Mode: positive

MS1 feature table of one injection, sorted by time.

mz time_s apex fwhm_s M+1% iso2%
326.203 179 8.1e0 4 - -
229.157 179 2.5e1 4 - -
145.930 180 9.4e0 7 - -
155.004 180 2.4e1 7 - -
114.973 180 1.4e1 11 - -
117.933 182 9.0e0 4 - -
100.508 182 1.1e1 12 - -
112.958 183 1.3e1 11 - -
115.967 184 9.9e0 8 - -
434.164 185 8.1e0 3 - -
149.047 186 1.1e1 3 - -
274.174 186 1.9e1 5 - -
280.134 187 1.8e1 3 - -
128.953 187 4.3e1 16 - -
201.009 189 9.1e0 5 - -
112.958 189 8.1e0 4 - -
169.977 189 1.0e1 3 - -
110.020 190 9.1e0 4 - -
112.018 190 1.1e1 2 - -
115.969 191 1.0e1 5 - -
223.112 191 2.7e1 3 - -
146.062 192 4.2e1 3 - -
182.991 193 1.3e1 5 - -
376.174 193 1.7e1 3 - -
353.090 194 3.6e1 3 - -
115.964 194 1.0e1 6 - -
787.193 194 4.5e1 2 - -
267.135 194 4.1e1 2 - -
113.964 195 5.1e1 5 - -
166.090 195 1.7e1 5 - -
417.236 195 1.3e1 3 - -
155.005 195 2.1e1 10 - -
186.961 196 3.1e1 12 - -
201.006 196 1.1e1 3 - -
185.992 197 1.0e1 4 - -
100.510 197 8.8e0 5 - -
159.966 197 9.6e0 7 - -
175.105 198 9.1e0 4 - -
112.017 198 9.1e0 7 - -
115.962 199 8.5e0 6 - -
186.955 201 2.1e1 3 - -
111.984 201 1.1e1 8 - -
757.220 201 3.4e1 3 - -
102.093 201 2.7e1 56 - -
130.968 202 5.0e1 32 - -
114.088 202 1.7e1 2 - -
114.968 203 1.1e1 12 - -
346.231 203 8.1e0 6 - -
599.172 204 2.9e1 4 - -
158.005 204 1.3e1 4 - -
186.957 205 3.2e1 5 - -
568.115 205 1.7e1 3 - -
145.929 206 1.1e1 7 - -
110.016 207 1.3e1 8 - -
444.206 207 1.0e1 3 - -
100.510 207 8.0e0 10 - -
147.045 208 2.8e1 5 - -
693.068 209 2.0e1 4 - -
111.982 210 1.4e1 10 - -
115.968 211 1.0e1 4 - -
171.997 211 8.3e0 4 - -
111.019 212 2.9e1 33 - -
186.961 212 2.6e1 5 - -
128.953 213 4.1e1 21 - -
156.960 213 8.1e0 4 - -
347.137 214 4.2e1 2 - -
117.094 214 2.3e1 2 - -
127.074 214 1.6e1 2 - -
145.925 214 9.1e0 5 - -
295.131 215 3.4e1 4 - -
159.966 215 1.0e1 9 - -
607.607 216 5.1e1 3 - -
609.113 216 2.8e1 2 - -
436.173 216 2.6e1 4 - -
100.507 216 8.1e0 3 - -
634.065 217 4.7e1 2 - -
1214.211 217 4.7e1 3 - -
680.064 217 4.6e1 2 - -
603.141 217 2.8e1 3 - -
154.998 217 2.3e1 4 - -
158.001 217 1.2e1 5 - -
693.080 218 3.9e1 3 18 -
565.167 219 1.1e1 4 - -
439.188 219 1.1e1 4 - -
115.964 219 1.1e1 7 - -
182.982 221 1.6e1 4 - -
145.929 221 1.3e1 8 - -
359.234 222 1.0e1 3 - -
263.147 222 1.4e1 5 - -
128.954 223 4.4e1 11 - -
114.972 223 1.5e1 8 - -
655.181 223 1.3e1 5 - -
102.090 223 2.4e1 10 - -
154.997 224 2.0e1 10 - -
112.017 224 1.3e1 17 - -
114.974 225 1.4e1 2 - -
186.960 225 2.7e1 7 - -
159.959 226 1.2e1 4 - -
112.962 226 1.0e1 5 - -
186.957 227 2.8e1 5 - -
